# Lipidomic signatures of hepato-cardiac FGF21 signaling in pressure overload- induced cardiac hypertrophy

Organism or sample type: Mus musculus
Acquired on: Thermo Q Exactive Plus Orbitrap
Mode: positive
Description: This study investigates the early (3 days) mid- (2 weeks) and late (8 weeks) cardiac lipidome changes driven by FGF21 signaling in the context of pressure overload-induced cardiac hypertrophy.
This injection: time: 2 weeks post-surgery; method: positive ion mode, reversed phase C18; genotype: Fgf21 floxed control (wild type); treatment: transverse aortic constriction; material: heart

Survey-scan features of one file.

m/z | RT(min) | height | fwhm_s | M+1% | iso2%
687.2022 | 11.23 | 8.7e4 | 5 | - | -
782.6209 | 11.25 | 1.5e6 | 19 | - | -
684.2031 | 11.25 | 5.4e5 | 10 | 55 | 33
804.5518 | 11.25 | 2.1e5 | 16 | - | -
798.5955 | 11.25 | 1.9e5 | 19 | - | -
716.5957 | 11.25 | 9.9e4 | 27 | - | -
170.1173 | 11.25 | 7.2e4 | 84 | - | -
805.6289 | 11.26 | 3.4e5 | 20 | - | -
817.6909 | 11.26 | 2.1e5 | 12 | 48 | -
784.6278 | 11.26 | 9.7e4 | 12 | - | -
865.6778 | 11.28 | 1.3e5 | 14 | 68 | -
788.0956 | 11.28 | 1.1e5 | 10 | 71 | -
637.5565 | 11.28 | 9.8e4 | 13 | - | -
879.6927 | 11.28 | 9.0e4 | 12 | 89 | -
900.5858 | 11.28 | 8.2e4 | 12 | 51 | -
797.5909 | 11.29 | 3.1e5 | 27 | - | -
576.5711 | 11.29 | 3.0e5 | 17 | - | -
486.4066 | 11.29 | 9.9e4 | 9 | - | -
906.6672 | 11.29 | 8.6e4 | 15 | 71 | -
805.5535 | 11.29 | 8.5e4 | 18 | - | -
886.6207 | 11.29 | 7.8e4 | 18 | - | -
801.5589 | 11.31 | 2.6e5 | 22 | - | -
732.5910 | 11.32 | 1.4e5 | 20 | 59 | -
783.6242 | 11.33 | 4.0e5 | 18 | - | -
804.5897 | 11.33 | 2.4e5 | 15 | 61 | -
918.6858 | 11.33 | 1.5e5 | 11 | 65 | -
577.5743 | 11.33 | 1.4e5 | 17 | - | -
830.6745 | 11.33 | 7.6e4 | 21 | - | -
704.5596 | 11.35 | 6.5e5 | 21 | 45 | 10
800.5555 | 11.35 | 5.3e5 | 23 | - | -
328.1961 | 11.35 | 9.4e4 | 195 | - | -
790.5736 | 11.37 | 7.0e5 | 18 | 54 | -
808.5848 | 11.38 | 8.2e5 | 14 | 42 | -
164.1432 | 11.38 | 4.3e5 | 128 | - | -
798.6350 | 11.38 | 2.2e5 | 36 | 62 | -
178.1588 | 11.40 | 1.7e5 | 275 | - | -
895.7098 | 11.42 | 8.0e4 | 13 | - | -
783.1012 | 11.42 | 7.7e4 | 7 | - | -
802.5607 | 11.42 | 6.9e4 | 16 | - | -
820.6530 | 11.43 | 1.2e6 | 14 | 47 | 13
724.6087 | 11.43 | 1.2e5 | 16 | 52 | -
795.6057 | 11.43 | 9.6e4 | 18 | - | -
366.2479 | 11.43 | 7.6e4 | 21 | - | -
806.6360 | 11.45 | 2.0e5 | 14 | - | -
542.6326 | 11.45 | 7.2e4 | 8 | - | -
723.1750 | 11.46 | 9.7e4 | 13 | 47 | -
162.0758 | 11.47 | 2.0e5 | 91 | - | -
195.1225 | 11.47 | 1.5e5 | 17 | - | -
792.5873 | 11.47 | 7.6e4 | 19 | - | -
634.5404 | 11.49 | 6.1e5 | 10 | 42 | 7
794.6027 | 11.49 | 1.8e5 | 30 | - | -
839.6175 | 11.49 | 1.7e5 | 9 | - | -
542.8836 | 11.49 | 9.5e4 | 12 | - | -
869.5585 | 11.50 | 9.6e4 | 11 | - | -
852.5690 | 11.52 | 8.1e4 | 12 | - | -
834.6349 | 11.52 | 8.0e4 | 24 | - | -
865.6507 | 11.53 | 7.3e5 | 15 | 30 | 6
785.6374 | 11.53 | 1.6e5 | 5 | - | -
723.5108 | 11.53 | 1.2e5 | 14 | - | -
798.0875 | 11.53 | 9.8e4 | 10 | - | -
210.1962 | 11.53 | 7.3e4 | 154 | - | -
786.5849 | 11.55 | 4.1e5 | 4 | 41 | -
195.1223 | 11.55 | 1.4e5 | 3 | - | -
820.5836 | 11.56 | 1.2e6 | 12 | 50 | -
895.5760 | 11.56 | 8.2e4 | 10 | 54 | -
1191.8940 | 11.56 | 7.1e4 | 6 | - | -
876.6473 | 11.58 | 1.4e5 | 12 | - | -
1491.1527 | 11.58 | 1.3e5 | 11 | 65 | -
878.5855 | 11.58 | 1.1e5 | 15 | - | -
865.6294 | 11.58 | 8.1e4 | 8 | - | -
171.1489 | 11.59 | 6.0e5 | 79 | - | -
195.1222 | 11.59 | 1.5e5 | 4 | - | -
1198.3713 | 11.59 | 7.2e4 | 7 | - | -
768.5774 | 11.61 | 1.5e5 | 10 | 65 | -
828.5741 | 11.61 | 7.0e4 | 12 | - | -
833.6498 | 11.62 | 7.1e5 | 14 | 49 | -
750.5411 | 11.62 | 3.3e5 | 13 | 46 | -
1490.1500 | 11.62 | 1.4e5 | 13 | - | -
214.2275 | 11.62 | 7.0e4 | 171 | - | -
758.6057 | 11.64 | 3.2e5 | 16 | - | -
877.6493 | 11.64 | 8.7e4 | 11 | - | -
846.6503 | 11.65 | 2.0e5 | 21 | - | -
914.6625 | 11.65 | 1.7e5 | 12 | 70 | -
815.6608 | 11.65 | 9.6e4 | 8 | - | -
922.7297 | 11.65 | 7.9e4 | 11 | - | -
660.5557 | 11.67 | 8.5e5 | 15 | - | -
572.3989 | 11.69 | 1.5e5 | 6 | - | -
195.1222 | 11.69 | 1.4e5 | 5 | - | -
947.5899 | 11.69 | 7.8e4 | 34 | - | -
742.6114 | 11.70 | 5.5e5 | 17 | 54 | -
169.1696 | 11.70 | 5.3e5 | 10 | - | -
858.5950 | 11.70 | 1.5e5 | 17 | - | -
1456.1065 | 11.70 | 1.4e5 | 13 | 114 | 61
478.2920 | 11.70 | 1.4e5 | 8 | - | -
168.1574 | 11.70 | 1.0e5 | 143 | - | -
460.2812 | 11.70 | 1.0e5 | 13 | - | -
1222.9049 | 11.70 | 8.4e4 | 9 | - | -
892.6060 | 11.70 | 7.6e4 | 19 | - | -
628.6028 | 11.70 | 7.5e4 | 16 | - | -
872.5671 | 11.70 | 7.4e4 | 34 | - | -
